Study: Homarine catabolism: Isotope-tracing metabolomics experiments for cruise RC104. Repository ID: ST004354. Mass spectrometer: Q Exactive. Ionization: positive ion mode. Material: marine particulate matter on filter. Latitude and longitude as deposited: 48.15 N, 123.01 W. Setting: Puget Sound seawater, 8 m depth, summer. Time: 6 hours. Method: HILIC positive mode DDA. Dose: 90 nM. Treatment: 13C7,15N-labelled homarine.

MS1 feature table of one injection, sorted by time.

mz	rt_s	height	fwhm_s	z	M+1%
132.9841	664	9.8e3	36	-	-
244.2020	664	8.3e3	9	-	-
134.0998	665	3.9e4	20	-	-
175.1078	665	2.0e4	16	-	-
250.1285	665	1.8e4	21	-	-
257.1244	665	1.2e4	15	-	-
99.5316	665	1.2e4	42	-	-
171.9945	665	1.1e4	18	-	-
163.0980	665	9.8e3	20	-	-
165.1468	665	9.3e3	61	-	-
84.0450	665	8.2e3	9	-	-
89.0603	665	7.8e3	24	-	-
278.1405	666	2.1e4	16	-	-
188.9683	666	1.8e4	44	-	-
185.0336	666	1.2e4	47	-	-
200.0428	666	1.2e4	104	-	-
160.0178	666	1.0e4	34	-	-
174.1126	666	9.9e3	11	-	-
183.1129	666	8.6e3	12	-	-
291.9267	667	2.0e4	12	-	-
186.0277	667	1.9e4	43	-	-
356.1178	667	1.2e4	13	-	-
82.0532	667	9.1e3	60	-	-
172.1526	667	8.1e3	33	-	-
186.1854	667	7.0e3	20	-	-
183.0339	669	5.2e4	52	-	-
196.1195	669	1.3e4	12	-	-
192.0867	669	1.0e4	21	-	-
160.0969	669	8.8e3	20	-	-
144.1019	669	8.6e3	12	-	-
101.0795	669	8.0e3	30	-	-
162.0954	669	7.9e3	17	-	-
247.1400	669	7.3e3	11	-	-
159.0171	670	6.0e4	50	-	-
94.5466	670	4.7e4	28	-	-
161.0142	670	2.7e4	39	-	-
287.9324	670	2.1e4	12	-	-
191.1027	670	1.9e4	18	-	-
161.0631	670	1.8e4	19	-	-
305.9069	670	1.8e4	9	-	-
158.0813	670	1.3e4	24	-	-
309.9077	670	1.0e4	9	-	-
304.2482	670	9.6e3	21	-	-
236.9866	670	8.7e3	16	-	-
202.9596	670	6.8e3	12	-	-
293.9302	672	4.0e4	16	-	-
291.9331	672	3.7e4	12	-	-
102.0554	672	2.9e4	23	-	-
289.9294	672	2.8e4	20	-	-
310.8624	672	2.7e4	7	-	-
252.9038	672	2.4e4	8	-	-
250.9066	672	2.3e4	12	-	-
200.9623	672	2.2e4	12	-	-
217.1184	672	1.9e4	20	-	-
294.8848	672	1.7e4	12	-	-
215.1456	672	1.6e4	70	-	-
197.1166	672	1.6e4	15	-	-
295.9275	672	1.5e4	13	-	-
254.9009	672	1.2e4	11	-	-
268.8812	672	1.2e4	13	-	-
307.9107	672	9.4e3	19	-	-
240.1424	672	8.6e3	17	-	-
333.9381	672	7.9e3	5	-	-
82.0144	673	6.7e4	15	-	-
198.9651	673	2.9e4	20	-	-
214.9426	673	2.9e4	11	-	-
181.0291	673	2.8e4	26	-	-
95.0496	673	2.7e4	21	-	-
216.9397	673	2.1e4	7	-	-
173.9162	673	1.8e4	11	-	-
308.8653	673	1.7e4	7	-	-
312.8595	673	1.2e4	8	-	-
175.9132	673	1.2e4	5	-	-
303.9096	673	1.1e4	12	-	-
215.8971	673	1.0e4	7	-	-
219.0382	673	9.4e3	5	-	-
307.9040	673	8.1e3	11	-	-
256.2634	673	7.8e3	15	-	-
292.8877	673	7.3e3	21	-	-
198.1278	673	7.0e3	16	-	-
145.1336	674	3.2e4	27	-	-
198.9970	674	2.7e4	5	-	-
80.9485	674	2.7e4	11	-	-
82.9455	674	7.9e3	7	-	-
75.1005	676	6.2e4	143	-	-
214.9745	676	5.9e4	7	-	-
216.9718	676	2.9e4	7	-	-
155.0873	676	2.3e4	7	-	-
200.9943	676	1.7e4	8	-	-
139.9724	676	1.5e4	5	-	-
103.0870	676	8.7e3	12	-	-
123.0554	676	8.6e3	49	-	-
219.0475	676	7.7e3	6	-	-
166.0498	676	7.6e3	16	-	-
117.1138	677	4.4e4	22	-	-
175.0714	677	4.1e4	18	-	-
180.0731	677	3.6e4	14	-	-
220.1180	677	2.5e4	19	-	-
99.0445	677	1.8e4	14	-	-
140.0819	677	1.0e4	70	-	-
194.0564	677	9.8e3	26	-	-
142.0481	677	8.1e3	16	-	-
390.9398	677	7.0e3	7	-	-
146.0812	678	3.0e4	22	-	-
158.9862	678	1.9e4	108	-	-
180.0619	678	1.2e4	11	-	-
104.9082	678	8.1e3	19	-	-
188.0919	678	7.5e3	12	-	-
141.1136	678	7.5e3	20	-	-
73.0403	678	7.4e3	12	-	-
165.0510	680	3.5e4	22	-	-
318.1121	680	3.1e4	198	-	-
246.1104	680	2.7e4	16	-	-
285.1445	680	1.4e4	23	-	-
269.1054	680	1.4e4	12	-	-
204.0868	680	1.3e4	10	-	-
227.0183	680	1.2e4	66	-	-
165.0009	680	1.2e4	16	-	-
130.1340	680	1.1e4	37	-	-
271.0081	680	9.6e3	54	-	-
496.9176	680	9.3e3	7	-	-
199.0415	681	3.1e4	28	-	-
143.0190	681	1.6e4	16	-	-
186.1000	681	1.3e4	15	-	-
238.9884	681	1.1e4	11	-	-
170.1289	681	7.9e3	16	-	-
184.0456	682	3.6e4	19	-	-
183.1605	682	2.7e4	84	-	-
218.1388	682	2.3e4	19	-	-
203.0402	682	1.5e4	16	-	-
190.1187	682	1.4e4	15	-	-
230.0898	682	1.3e4	15	-	-
403.1936	682	1.3e4	25	-	-
242.1152	682	9.8e3	12	-	-
95.5460	682	8.5e3	18	-	-
153.0508	682	8.4e3	16	-	-
219.0176	682	8.0e3	12	-	-
210.0551	684	3.0e4	16	-	-
73.0655	684	1.9e4	27	-	-
162.9845	684	1.5e4	80	-	-
219.1340	684	1.4e4	15	-	-
192.0094	684	1.2e4	11	-	-
200.0076	684	1.1e4	22	-	-
180.9785	684	1.0e4	14	-	-
114.0665	684	9.2e3	12	-	-
200.0231	684	9.1e3	16	-	-
259.1072	684	8.3e3	11	-	-
223.0208	684	8.0e3	17	-	-
128.1184	684	7.6e3	81	-	-
230.2478	684	7.1e3	14	-	-
243.0326	684	6.9e3	18	-	-
206.1024	685	4.1e4	22	-	-
193.0436	685	2.5e4	16	-	-
169.9859	685	1.3e4	21	-	-
125.0000	685	8.5e3	10	-	-
65.0268	685	7.4e3	31	-	-
184.0031	685	7.2e3	56	-	-
195.0488	685	7.1e3	18	-	-
230.0959	685	6.8e3	16	-	-
252.0680	687	1.8e4	16	-	-
140.0019	687	1.5e4	16	-	-
362.0837	687	1.1e4	19	-	-
337.0835	687	9.3e3	18	-	-
184.1809	687	8.5e3	53	-	-
151.0353	687	7.9e3	40	-	-
207.0285	687	6.9e3	11	-	-
268.0455	688	2.6e4	15	-	-
280.0921	688	2.6e4	12	-	-
167.0679	688	2.2e4	202	-	-
321.1060	688	2.1e4	18	-	-
133.0739	688	1.8e4	15	-	-
235.1041	688	1.4e4	14	-	-
184.0734	688	1.4e4	16	-	-
91.0536	688	1.3e4	35	-	-
209.0211	688	1.2e4	15	-	-
164.9814	688	1.2e4	49	-	-
279.1591	688	1.0e4	118	-	-
198.1238	688	9.9e3	12	-	-
230.0789	688	9.6e3	14	-	-
193.1337	688	8.4e3	19	-	-
231.0454	688	8.3e3	18	-	-
93.0656	688	8.1e3	11	-	-
270.1482	688	7.8e3	27	-	-
166.9802	688	7.5e3	19	-	-
170.0272	688	7.1e3	19	-	-
125.0446	689	2.9e4	201	-	-
203.0527	689	2.4e4	15	-	-
66.0346	689	1.5e4	420	-	-
267.0115	689	1.4e4	17	-	-
278.9951	689	1.2e4	21	-	-
196.0746	689	1.1e4	18	-	-
204.9956	689	1.1e4	14	-	-
232.0421	689	9.7e3	14	-	-
251.0340	689	9.5e3	17	-	-
88.0222	689	9.0e3	12	-	-
320.0720	689	7.7e3	13	-	-
132.1496	689	7.4e3	13	-	-
158.1652	691	4.7e4	210	-	-
160.0736	691	1.3e4	11	-	-
95.0861	691	8.2e3	32	-	-
242.9961	691	7.5e3	39	-	-
142.1228	691	7.4e3	30	-	-
230.0445	692	5.6e4	19	-	-
156.9907	692	4.6e4	100	-	-
246.0220	692	3.8e4	18	-	-
148.0039	692	3.0e4	18	-	-
152.0377	692	1.5e4	16	-	-
113.0713	692	1.2e4	36	-	-
147.0753	692	9.9e3	8	-	-
287.0010	692	7.4e3	12	-	-
327.9439	692	6.8e3	45	-	-
112.0509	692	6.7e3	33	-	-
303.1187	693	4.8e4	17	-	-
229.0105	693	1.9e4	17	-	-
259.0082	693	1.3e4	43	-	-
244.9881	693	1.2e4	19	-	-
288.0350	693	9.7e3	12	-	-
81.5211	693	6.9e3	22	-	-
96.0449	693	6.6e3	23	-	-
189.0180	695	1.5e4	18	-	-
304.0126	695	1.4e4	24	-	-
132.0430	695	7.7e3	15	-	-
115.0590	696	9.6e3	18	-	-
115.9644	696	9.4e3	131	-	-
384.4029	696	8.4e3	50	-	-
168.0255	696	6.9e3	30	-	-
158.0150	698	1.2e4	68	-	-
134.1176	698	6.6e3	15	-	-
275.1237	699	2.1e4	17	-	-
275.0713	699	1.8e4	15	-	-
234.0696	699	1.3e4	15	-	-
99.0921	699	8.8e3	37	-	-
179.1625	699	7.1e3	26	-	-
282.1184	700	1.8e4	17	-	-
345.9419	700	9.5e3	45	-	-
121.9733	700	8.5e3	22	-	-
143.0816	700	6.9e3	17	-	-
202.9180	700	6.8e3	10	-	-
94.5462	702	4.4e4	49	-	-
140.0471	702	1.4e4	13	-	-
201.0391	702	1.3e4	66	-	-
412.9476	702	1.1e4	68	-	-
110.0274	702	1.0e4	16	-	-
145.9855	702	8.0e3	40	-	-
249.9581	702	7.4e3	8	-	-
330.9755	702	7.2e3	17	-	-
520.3552	702	7.1e3	9	-	-
74.0608	703	3.9e4	21	-	-
204.1232	703	3.5e4	25	-	-
225.0295	703	7.6e3	47	-	-
241.9994	703	7.3e3	13	-	-
531.2525	703	7.0e3	17	-	-
204.9010	703	6.8e3	13	-	-
202.1075	705	2.3e4	20	-	-
267.9765	705	1.9e4	62	-	-
140.0669	705	1.1e4	178	-	-
274.9857	705	8.6e3	26	-	-
314.9660	705	7.9e3	10	-	-
230.2479	705	7.7e3	17	-	-
375.1163	705	6.9e3	33	-	-
102.0554	706	2.2e4	17	-	-
206.9341	706	1.5e4	45	-	-
288.1316	706	9.8e3	17	-	-
254.9990	706	8.3e3	41	-	-
144.0519	706	7.4e3	46	-	-
208.1697	706	7.3e3	22	-	-
289.9583	706	7.3e3	9	-	-
199.0061	708	4.8e4	195	-	-
225.0207	708	4.1e4	67	-	-
169.0584	708	1.9e4	20	-	-
141.0065	708	1.8e4	22	-	-
149.0809	708	1.6e4	15	-	-
396.9702	708	1.3e4	58	-	-
183.0616	708	1.1e4	18	-	-
361.9193	708	1.1e4	49	-	-
228.2322	708	8.5e3	40	-	-
284.0406	708	7.4e3	18	-	-
161.9989	708	7.3e3	45	-	-
134.0965	708	7.2e3	48	-	-
146.0925	709	4.7e4	18	-	-
171.0765	709	4.4e4	15	-	-
210.0725	709	3.8e4	17	1	17
239.0214	709	3.6e4	64	-	-
173.0922	709	3.6e4	15	-	-
314.9979	709	2.0e4	67	-	-
241.0189	709	1.5e4	45	-	-
151.0899	709	1.5e4	15	-	-
453.9743	709	1.1e4	39	-	-
97.0846	709	1.1e4	98	-	-
134.0634	709	1.0e4	21	-	-
254.9658	709	9.4e3	31	-	-
201.0014	709	9.4e3	63	-	-
193.1337	709	7.3e3	35	-	-
236.9533	709	7.2e3	41	-	-
191.0405	709	7.2e3	9	-	-
78.9563	709	6.8e3	31	-	-
329.9786	709	6.8e3	7	-	-
210.0584	709	6.7e3	60	-	-
121.9582	709	6.7e3	15	-	-
203.9557	710	2.3e4	49	-	-
209.0385	710	2.3e4	17	-	-
197.9721	710	1.6e4	45	-	-
88.0584	710	1.4e4	15	-	-
334.1267	710	1.3e4	12	-	-
117.1389	710	9.6e3	36	-	-
437.9969	710	7.6e3	52	-	-
182.0275	710	7.0e3	15	-	-
152.0933	712	6.8e4	17	-	-
101.0714	712	5.4e4	20	-	-
135.0667	712	5.3e4	20	-	-
136.0638	712	4.6e4	15	-	-
131.0470	712	2.8e4	18	-	-
186.9441	712	2.7e4	45	-	-
89.0554	712	1.5e4	15	-	-
152.0870	712	1.4e4	17	-	-
491.2238	712	1.3e4	21	-	-
156.0656	712	1.3e4	18	-	-
81.5212	712	1.2e4	10	-	-
150.0866	712	1.1e4	15	-	-
267.0765	712	9.2e3	12	-	-
144.9275	712	9.1e3	43	-	-
109.0764	712	7.6e3	23	-	-
135.0605	712	7.4e3	14	-	-
142.0038	712	7.1e3	13	-	-
85.0421	712	6.7e3	15	-	-
95.0496	713	2.9e4	17	-	-
124.0040	713	2.4e4	71	-	-
226.0500	713	2.1e4	15	-	-
207.0728	713	1.1e4	108	-	-
226.0215	713	1.0e4	64	-	-
496.9175	713	9.5e3	37	-	-
223.0503	713	8.1e3	37	-	-
304.2483	713	8.0e3	56	-	-
209.0521	713	7.5e3	27	-	-
199.1694	713	7.2e3	21	-	-
138.0275	714	9.7e3	198	-	-
154.0050	714	9.2e3	70	-	-
178.1227	714	8.7e3	50	-	-
159.0172	714	8.2e3	24	-	-
240.1424	714	7.7e3	14	-	-
183.0286	716	5.7e4	192	-	-
237.9874	716	2.9e4	62	-	-
261.9462	716	2.3e4	41	-	-
260.9122	716	1.2e4	32	-	-
390.9397	716	1.1e4	41	-	-
179.0105	716	8.9e3	48	-	-
311.9663	716	7.9e3	17	-	-
138.0663	716	6.6e3	13	-	-
313.0003	717	6.1e4	68	-	-
94.5463	717	5.0e4	27	-	-
215.1457	717	1.6e4	45	-	-
266.1235	717	1.3e4	22	-	-
118.1229	717	9.1e3	11	-	-
222.9527	717	7.6e3	26	-	-
348.0704	719	2.5e4	23	-	-
202.9217	719	1.8e4	40	-	-
245.9275	719	9.6e3	49	-	-
146.0812	719	7.3e3	7	-	-
365.0930	720	9.4e3	20	-	-
255.9625	720	8.6e3	44	-	-
221.9869	720	7.5e3	35	-	-
664.1164	720	7.3e3	11	-	-
263.9106	720	7.3e3	24	-	-
95.0496	721	3.2e4	10	-	-
220.9196	721	2.6e4	45	-	-
314.0009	721	1.9e4	47	-	-
196.9753	721	1.2e4	45	-	-
512.8953	721	1.1e4	45	-	-
236.8972	721	1.1e4	30	-	-
122.9700	721	9.2e3	44	-	-
325.1129	721	9.1e3	30	-	-
273.9397	721	8.1e3	48	-	-
168.0438	723	3.9e4	203	-	-
253.9649	723	3.2e4	48	-	-
269.0106	723	2.2e4	52	1	29
283.9540	723	1.2e4	44	-	-
196.0569	723	1.2e4	20	-	-
172.1525	723	8.8e3	27	-	-
368.9579	723	8.7e3	56	-	-
204.9011	723	8.6e3	26	-	-
178.9031	723	8.3e3	37	-	-
175.1078	723	8.2e3	17	-	-
153.9578	723	7.7e3	24	-	-
303.9591	723	6.7e3	18	-	-
123.0490	724	1.3e4	49	-	-
305.1706	724	1.2e4	16	-	-
238.9882	724	1.2e4	38	-	-
223.0210	724	1.0e4	42	-	-
434.9297	724	9.5e3	38	-	-
222.0242	724	8.8e3	35	-	-
244.9346	724	8.2e3	35	-	-
468.9053	724	7.2e3	17	-	-
88.0399	726	3.1e4	28	-	-
219.9895	726	1.7e4	45	-	-
346.9500	726	1.7e4	45	-	-
239.9849	726	1.4e4	45	-	-
406.9174	726	1.2e4	41	-	-
321.9010	726	1.1e4	46	-	-
170.9254	726	9.0e3	40	-	-
145.9855	726	7.8e3	33	-	-
